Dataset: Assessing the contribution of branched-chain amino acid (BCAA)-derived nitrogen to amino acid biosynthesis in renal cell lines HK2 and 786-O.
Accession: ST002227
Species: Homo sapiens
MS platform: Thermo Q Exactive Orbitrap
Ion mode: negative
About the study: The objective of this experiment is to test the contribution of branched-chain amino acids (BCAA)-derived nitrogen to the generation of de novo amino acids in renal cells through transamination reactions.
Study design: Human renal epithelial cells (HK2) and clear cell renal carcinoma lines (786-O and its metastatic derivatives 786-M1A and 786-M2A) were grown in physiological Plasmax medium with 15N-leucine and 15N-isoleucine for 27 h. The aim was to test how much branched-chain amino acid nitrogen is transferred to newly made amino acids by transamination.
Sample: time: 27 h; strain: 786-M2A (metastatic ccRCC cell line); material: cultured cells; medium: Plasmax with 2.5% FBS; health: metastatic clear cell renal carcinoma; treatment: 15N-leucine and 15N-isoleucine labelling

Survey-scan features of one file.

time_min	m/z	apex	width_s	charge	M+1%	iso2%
0.15	76.970	1.7e5	5	-	-	-
0.21	123.902	5.2e5	13	-	-	-
0.21	85.029	2.6e5	19	-	-	-
0.35	103.999	4.1e5	8	-	-	-
0.37	129.092	5.9e5	22	-	-	-
0.45	116.928	5.9e5	26	-	-	-
0.45	103.999	4.5e5	5	-	-	-
0.45	125.900	1.9e5	26	-	-	-
0.47	141.923	1.2e5	31	-	-	-
0.50	78.919	1.2e5	5	-	-	-
0.54	85.029	2.9e5	21	-	-	-
0.56	103.999	4.4e5	7	-	-	-
0.56	125.900	1.8e5	8	-	-	-
0.58	107.934	3.6e5	74	-	-	-
0.60	90.971	3.1e5	19	-	-	-
0.60	96.977	1.7e5	25	-	-	-
0.69	251.780	5.2e4	61	-	-	-
0.71	129.092	5.4e5	7	-	-	-
0.73	102.056	2.1e5	18	-	-	-
0.73	224.762	7.6e4	71	-	-	-
0.76	103.999	4.6e5	18	-	-	-
0.76	160.849	7.3e4	75	-	-	-
0.76	114.901	5.1e4	78	-	-	-
0.78	129.092	5.8e5	6	-	-	-
0.82	125.900	2.1e5	13	-	-	-
0.82	156.943	1.0e5	74	-	-	-
0.84	129.092	5.8e5	15	-	-	-
1.04	214.832	2.5e5	75	1	11	-
1.04	212.834	2.3e5	78	-	-	-
1.04	76.970	1.7e5	25	-	-	-
1.04	116.934	1.3e5	102	-	-	-
1.06	234.921	5.8e4	32	-	-	-
1.10	196.866	3.2e5	111	-	-	-
1.10	78.919	1.3e5	39	-	-	-
1.10	216.830	9.9e4	76	-	-	-
1.10	94.993	5.6e4	12	-	-	-
1.12	103.999	4.5e5	14	-	-	-
1.12	233.924	8.4e4	79	-	-	-
1.17	85.029	2.8e5	28	1	5	-
1.19	207.829	9.2e4	65	-	-	-
1.19	249.781	8.7e4	70	-	-	-
1.21	194.868	3.5e5	84	-	-	-
1.21	203.834	2.2e5	74	-	-	-
1.21	258.782	5.6e4	72	-	-	-
1.23	103.999	4.2e5	9	-	-	-
1.23	205.832	2.3e5	75	-	-	-
1.23	96.977	1.8e5	17	-	-	-
1.23	222.764	9.3e4	72	-	-	-
1.27	80.917	1.5e5	35	-	-	-
1.31	116.928	7.2e5	31	-	-	-
1.31	170.996	4.5e5	52	-	-	-
1.31	273.127	1.6e5	8	-	-	-
1.31	78.919	1.5e5	10	-	-	-
1.36	745.503	2.4e5	8	-	-	-
1.36	489.276	2.1e5	8	1	29	-
1.36	465.304	1.6e5	6	1	45	-
1.36	198.864	8.4e4	76	-	-	-
1.36	411.089	6.9e4	5	-	-	-
1.36	441.252	6.3e4	6	-	-	-
1.36	743.487	5.2e4	6	1	74	-
1.38	325.184	8.4e5	8	1	20	8
1.38	421.226	7.9e5	9	1	25	-
1.38	747.517	7.2e5	11	-	-	-
1.38	433.140	4.1e5	9	1	28	-
1.38	339.199	2.7e5	9	1	20	-
1.38	353.200	1.7e5	9	-	-	-
1.38	718.417	1.1e5	5	-	-	-
1.38	397.225	9.6e4	10	-	-	-
1.38	661.439	8.4e4	6	-	-	-
1.38	337.205	6.7e4	8	-	-	-
1.38	511.354	6.3e4	5	-	-	-
1.38	732.480	6.3e4	5	-	-	-
1.38	549.415	5.4e4	6	-	-	-
1.38	393.768	5.2e4	6	-	-	-
1.40	297.152	5.6e5	9	1	16	-
1.40	313.238	1.0e5	14	-	-	-
1.40	327.232	8.9e4	9	-	-	-
1.40	223.798	8.7e4	30	-	-	-
1.40	221.800	6.9e4	24	-	-	-
1.40	341.269	6.3e4	8	-	-	-
1.40	417.145	5.9e4	9	-	-	-
1.40	291.199	5.6e4	6	-	-	-
1.40	691.398	5.3e4	6	-	-	-
1.42	281.248	6.3e5	13	1	20	-
1.42	313.078	5.9e5	12	-	-	-
1.42	744.553	4.0e5	13	1	43	-
1.42	740.524	2.4e5	12	1	47	-
1.42	269.248	1.7e5	10	-	-	-
1.42	449.135	1.4e5	14	-	-	-
1.42	509.288	1.4e5	9	-	-	-
1.42	240.058	1.3e5	16	-	-	-
1.42	314.077	1.2e5	12	-	-	-
1.42	328.231	9.9e4	9	-	-	-
1.42	303.232	8.1e4	10	-	-	-
1.42	669.400	7.3e4	9	-	-	-
1.42	149.009	6.6e4	22	-	-	-
1.42	305.248	6.4e4	10	-	-	-
1.42	329.233	6.3e4	12	-	-	-
1.42	354.247	6.1e4	6	-	-	-
1.44	722.512	9.2e5	12	1	44	20
1.44	277.144	8.9e5	9	1	17	-
1.44	746.512	8.7e5	12	-	-	-
1.44	209.085	6.9e5	9	1	10	-
1.44	599.358	4.2e5	10	1	40	-
1.44	269.131	3.8e5	9	1	20	-
1.44	716.523	3.7e5	13	1	51	14
1.44	714.507	3.4e5	13	1	38	-
1.44	223.028	3.1e5	14	-	-	-
1.44	673.480	2.3e5	14	1	47	-
1.44	420.145	2.0e5	13	1	24	-
1.44	299.258	1.9e5	9	-	-	-
1.44	297.243	1.9e5	10	-	-	-
1.44	687.411	1.9e5	10	1	40	-
1.44	241.217	1.8e5	12	-	-	-
1.44	671.417	1.7e5	9	1	51	-
1.44	726.544	1.6e5	14	1	48	-
1.44	284.222	1.5e5	9	-	-	-
1.44	257.175	1.5e5	9	-	-	-
1.44	738.505	1.2e5	8	1	40	-
1.44	166.040	1.2e5	10	-	-	-
1.44	136.863	1.2e5	22	-	-	-
1.44	728.523	1.0e5	10	-	-	-
1.44	253.217	1.0e5	10	-	-	-
1.44	345.228	8.9e4	9	-	-	-
1.44	728.557	8.8e4	21	1	52	-
1.44	312.075	8.8e4	6	-	-	-
1.44	315.075	8.2e4	12	-	-	-
1.44	301.201	7.9e4	8	-	-	-
1.44	285.206	7.8e4	9	-	-	-
1.44	241.087	7.6e4	9	-	-	-
1.44	727.442	7.3e4	5	-	-	-
1.44	389.254	6.6e4	8	-	-	-
1.44	697.480	6.3e4	19	-	-	-
1.44	635.478	6.2e4	8	-	-	-
1.44	167.071	5.4e4	8	-	-	-
1.44	467.228	5.3e4	5	-	-	-
1.44	685.395	5.2e4	6	-	-	-
1.46	121.029	7.4e5	10	-	-	-
1.46	227.201	5.6e5	10	1	14	-
1.46	132.867	4.5e5	21	-	-	-
1.46	349.144	3.6e5	9	1	28	-
1.46	699.495	2.5e5	16	1	44	-
1.46	134.865	2.3e5	27	-	-	-
1.46	402.134	2.3e5	13	1	34	-
1.46	720.497	2.2e5	12	1	49	-
1.46	653.405	2.0e5	10	1	53	-
1.46	379.154	1.8e5	10	-	-	-
1.46	671.465	1.6e5	18	1	54	-
1.46	645.449	1.5e5	17	1	34	-
1.46	291.079	1.4e5	9	-	-	-
1.46	295.154	1.3e5	8	-	-	-
1.46	447.063	1.3e5	12	-	-	-
1.46	363.160	1.3e5	10	-	-	-
1.46	271.227	1.2e5	13	-	-	-
1.46	236.105	1.1e5	13	-	-	-
1.46	698.512	9.7e4	10	-	-	-
1.46	269.212	9.7e4	9	-	-	-
1.46	337.053	9.5e4	8	-	-	-
1.46	688.492	8.6e4	13	-	-	-
1.46	315.253	8.2e4	12	-	-	-
1.46	307.155	7.5e4	13	-	-	-
1.46	195.138	7.1e4	10	-	-	-
1.46	373.164	6.3e4	8	-	-	-
1.46	225.795	6.3e4	24	-	-	-
1.46	225.222	5.6e4	5	-	-	-
1.46	311.222	5.4e4	10	-	-	-
1.46	325.156	5.4e4	24	-	-	-
1.46	297.170	5.1e4	8	-	-	-
1.48	365.139	5.9e5	10	1	23	-
1.48	199.170	5.3e5	12	1	11	-
1.48	309.170	4.1e5	12	1	18	-
1.48	277.180	2.9e5	9	1	22	-
1.48	357.149	2.6e5	12	1	32	-
1.48	700.528	2.6e5	13	1	38	-
1.48	127.897	2.5e5	37	-	-	-
1.48	373.044	1.7e5	12	1	39	-
1.48	295.133	1.6e5	8	-	-	-
1.48	244.137	1.6e5	8	-	-	-
1.48	239.129	1.4e5	12	-	-	-
1.48	241.056	1.2e5	16	-	-	-
1.48	577.356	9.2e4	9	-	-	-
1.48	279.160	7.4e4	16	-	-	-
1.48	255.123	7.1e4	17	-	-	-
1.48	271.118	7.0e4	22	-	-	-
1.48	311.150	6.7e4	8	-	-	-
1.48	285.134	6.5e4	14	-	-	-
1.48	267.160	5.9e4	22	-	-	-
1.48	407.149	5.8e4	9	-	-	-
1.51	269.139	7.1e5	8	1	15	-
1.51	125.900	5.5e5	27	-	-	-
1.51	141.923	1.7e5	26	-	-	-
1.51	423.238	1.6e5	12	-	-	-
1.51	421.240	1.6e5	9	-	-	-
1.51	372.160	1.4e5	15	-	-	-
1.51	325.165	1.3e5	10	-	-	-
1.51	374.138	1.2e5	12	-	-	-
1.51	556.304	1.1e5	12	-	-	-
1.51	223.109	8.8e4	13	-	-	-
1.51	261.133	8.8e4	8	-	-	-
1.51	298.071	8.7e4	10	-	-	-
1.51	291.042	8.2e4	6	-	-	-
1.51	730.538	8.1e4	18	-	-	-
1.51	235.121	8.0e4	24	-	-	-
1.51	395.163	7.6e4	10	-	-	-
1.51	291.160	7.1e4	10	-	-	-
1.51	328.155	6.0e4	24	-	-	-
1.51	648.423	5.8e4	7	-	-	-
1.53	528.272	7.8e5	9	1	32	-
1.53	552.272	6.2e5	9	1	32	-
1.53	253.144	5.4e5	9	1	19	-
1.53	554.288	4.0e5	10	1	26	-
1.53	506.287	3.0e5	10	1	29	-
1.53	524.298	1.7e5	10	-	-	-
1.53	599.320	1.6e5	12	-	-	-
1.53	530.289	1.4e5	8	-	-	-
1.53	209.154	1.4e5	8	-	-	-
1.53	299.026	1.3e5	14	-	-	-
1.53	616.470	1.1e5	10	-	-	-
1.53	526.257	9.8e4	9	-	-	-
1.53	324.290	9.4e4	9	-	-	-
1.53	207.087	7.9e4	14	-	-	-
1.53	738.495	7.6e4	5	-	-	-
1.53	710.424	7.0e4	9	-	-	-
1.53	499.217	6.7e4	7	-	-	-
1.53	247.170	6.7e4	18	-	-	-
1.53	282.098	6.4e4	5	-	-	-
1.53	314.103	6.1e4	6	-	-	-
1.53	257.139	5.4e4	18	-	-	-
1.53	558.319	5.4e4	6	-	-	-
1.53	225.149	5.0e4	18	-	-	-
1.55	411.238	8.0e5	9	1	20	-
1.55	249.031	4.6e5	8	-	-	-
1.55	427.233	4.6e5	9	1	26	-
1.55	221.154	3.8e5	13	1	18	-
1.55	235.133	2.3e5	10	-	-	-
1.55	735.529	2.1e5	12	1	56	-
1.55	528.308	2.1e5	10	1	38	-
1.55	633.375	2.1e5	13	1	35	-
1.55	409.222	2.0e5	10	1	23	-
1.55	425.217	1.9e5	9	-	-	-
1.55	359.165	1.9e5	12	1	39	-
1.55	459.223	1.6e5	9	-	-	-
1.55	429.079	1.6e5	14	1	31	-
1.55	211.133	1.5e5	26	-	-	-
1.55	597.304	1.3e5	12	-	-	-
1.55	209.094	1.2e5	9	-	-	-
1.55	207.138	1.1e5	17	-	-	-
1.55	530.324	9.7e4	10	-	-	-
1.55	330.171	8.8e4	24	-	-	-
1.55	98.813	8.1e4	9	-	-	-
1.55	415.233	7.6e4	9	-	-	-
1.55	282.076	6.0e4	5	-	-	-
1.55	199.097	5.2e4	19	-	-	-
1.55	169.123	5.1e4	14	-	-	-
1.57	526.293	6.3e5	10	1	32	-
1.57	464.314	3.7e5	10	1	28	-
1.57	443.228	3.2e5	10	-	-	-
1.57	502.294	2.9e5	10	1	22	-
1.57	462.298	1.8e5	9	1	28	-
1.57	143.915	1.8e5	42	-	-	-
1.57	238.108	1.2e5	30	-	-	-
1.57	568.361	1.1e5	12	-	-	-
1.57	417.225	1.0e5	13	-	-	-
1.57	451.150	9.0e4	24	-	-	-
1.57	300.087	7.6e4	19	-	-	-
1.57	610.335	6.5e4	8	-	-	-
1.57	429.212	6.0e4	5	-	-	-
1.57	565.348	5.8e4	13	-	-	-
1.57	449.212	5.7e4	8	-	-	-
1.57	381.203	5.6e4	21	-	-	-
1.57	325.285	5.1e4	7	-	-	-
1.59	474.233	8.0e5	13	1	26	-
1.59	478.293	7.8e5	10	1	28	-
1.59	480.309	2.8e5	12	1	35	-
1.59	498.262	2.0e5	10	-	-	-
1.59	447.214	1.8e5	12	-	-	-
1.59	475.169	1.7e5	14	-	-	-
1.59	477.167	1.6e5	14	1	32	-
1.59	490.229	1.5e5	12	-	-	-
1.59	239.092	1.3e5	10	-	-	-
1.59	367.175	9.9e4	9	-	-	-
1.59	305.175	8.2e4	24	-	-	-
1.59	151.076	6.7e4	24	-	-	-
1.59	409.235	5.0e4	10	-	-	-
1.62	582.340	3.7e5	10	1	36	-
1.62	436.282	3.1e5	10	1	26	-
1.62	584.356	2.2e5	9	1	28	-
1.62	307.166	1.4e5	26	-	-	-
1.62	375.157	1.3e5	10	-	-	-
1.62	373.143	1.1e5	18	-	-	-
1.62	452.278	1.0e5	9	-	-	-
1.62	506.223	9.9e4	12	-	-	-
1.62	247.081	9.3e4	8	-	-	-
1.62	450.262	9.1e4	8	-	-	-
1.62	476.277	7.1e4	5	-	-	-
1.62	193.086	6.6e4	18	-	-	-
1.62	253.086	5.6e4	9	-	-	-
1.64	556.324	4.0e5	9	1	27	-
1.64	402.176	3.3e5	10	1	21	-
1.64	329.161	2.2e5	12	-	-	-
1.64	494.324	1.6e5	10	1	33	-
1.64	242.176	1.5e5	7	-	-	-
1.64	540.330	1.5e5	10	-	-	-
1.64	369.191	8.6e4	7	-	-	-
1.64	255.102	8.6e4	9	-	-	-
1.64	275.113	8.1e4	7	-	-	-
1.64	351.033	7.1e4	7	-	-	-
1.64	367.154	5.7e4	10	-	-	-
1.64	166.044	5.7e4	5	-	-	-
1.64	381.134	5.6e4	18	-	-	-
1.64	435.251	5.6e4	14	-	-	-
1.64	209.012	5.5e4	6	-	-	-
1.64	165.091	5.3e4	6	-	-	-
1.66	248.973	6.5e5	7	-	-	-
1.66	129.092	6.5e5	37	-	-	-
1.66	285.125	3.8e5	8	1	19	-
1.66	245.096	2.3e5	6	-	-	-
1.66	526.314	1.3e5	9	-	-	-
1.66	355.176	8.9e4	5	-	-	-
1.66	554.309	8.5e4	6	-	-	-
1.66	337.905	6.5e4	5	-	-	-
1.68	188.074	2.9e5	6	-	-	-
1.68	114.936	2.8e5	102	-	-	-
1.68	171.102	2.3e5	10	-	-	-
1.68	353.160	1.5e5	8	-	-	-
1.68	262.144	1.5e5	30	-	-	-
1.70	387.165	4.3e5	5	-	-	-
1.70	403.160	1.7e5	6	-	-	-
1.70	341.280	1.5e5	5	-	-	-
1.70	227.092	1.1e5	10	-	-	-
1.70	225.007	8.5e4	5	-	-	-
1.70	397.197	6.1e4	22	-	-	-
1.72	85.029	3.1e5	47	-	-	-
1.72	197.093	1.7e5	5	-	-	-
1.72	154.063	1.1e5	8	-	-	-
1.72	316.139	9.3e4	9	-	-	-
1.72	241.144	9.1e4	24	-	-	-
1.72	397.171	6.8e4	5	-	-	-
1.72	199.061	6.7e4	11	-	-	-
1.74	160.043	5.4e5	5	-	-	-
1.74	103.040	4.4e5	6	-	-	-
1.74	523.270	3.2e5	5	-	-	-
1.74	595.328	3.2e5	5	-	-	-
1.74	188.092	3.1e5	14	-	-	-
1.74	189.076	2.3e5	15	-	-	-
1.74	227.128	2.0e5	6	-	-	-
1.74	345.155	2.0e5	4	-	-	-
1.74	156.066	2.0e5	10	-	-	-
1.74	581.338	1.6e5	4	-	-	-
1.74	201.076	1.4e5	11	-	-	-
1.74	178.051	1.2e5	6	-	-	-
1.74	211.097	1.1e5	8	-	-	-
1.74	215.092	1.1e5	20	-	-	-
1.74	226.108	1.1e5	6	-	-	-
1.74	240.103	9.8e4	4	-	-	-
1.74	310.129	9.6e4	8	-	-	-
1.74	257.102	8.5e4	8	-	-	-
1.77	389.153	9.2e5	4	-	-	-
1.77	184.079	8.2e5	8	-	-	-
1.77	205.064	7.7e5	8	1	17	-
1.77	268.059	5.7e5	9	1	7	-
1.77	153.071	4.1e5	8	-	-	-
1.77	203.049	2.9e5	6	-	-	-
1.77	138.086	2.7e5	5	-	-	-
1.77	283.007	2.5e5	6	-	-	-
1.77	366.165	2.5e5	5	-	-	-
1.77	80.012	2.4e5	337	-	-	-
1.77	267.064	2.3e5	8	-	-	-
1.77	245.056	2.0e5	6	-	-	-
1.77	170.082	2.0e5	9	-	-	-
1.77	244.118	1.9e5	13	-	-	-
1.77	136.070	1.5e5	6	-	-	-
1.77	355.064	1.5e5	27	-	-	-
1.77	80.917	1.4e5	12	-	-	-
1.77	181.070	1.3e5	6	-	-	-
1.77	140.071	1.3e5	22	-	-	-
1.77	223.074	1.2e5	8	-	-	-
1.77	280.980	8.4e4	8	-	-	-
1.79	176.038	4.6e5	8	-	-	-
1.79	103.999	3.9e5	36	-	-	-
1.79	171.066	2.6e5	43	-	-	-
1.79	311.028	1.6e5	5	-	-	-
1.79	435.024	1.6e5	10	-	-	-
1.79	351.020	1.3e5	8	-	-	-
1.79	246.077	9.6e4	5	-	-	-
1.79	356.040	8.2e4	8	-	-	-
1.79	279.069	7.9e4	9	-	-	-
1.79	100.004	7.1e4	6	-	-	-
1.81	402.192	8.8e5	8	1	22	-
1.81	116.928	7.1e5	6	-	-	-
1.81	84.009	5.3e5	103	-	-	-
1.81	165.019	4.4e5	29	-	-	-
1.81	178.815	3.0e5	45	-	-	-
1.81	76.970	1.9e5	33	-	-	-
1.81	147.029	1.7e5	15	-	-	-
1.81	166.957	1.6e5	54	-	-	-
1.81	222.764	1.1e5	40	-	-	-
1.81	139.076	6.4e4	18	-	-	-
1.81	143.034	5.5e4	32	-	-	-
1.83	125.900	3.5e5	11	-	-	-
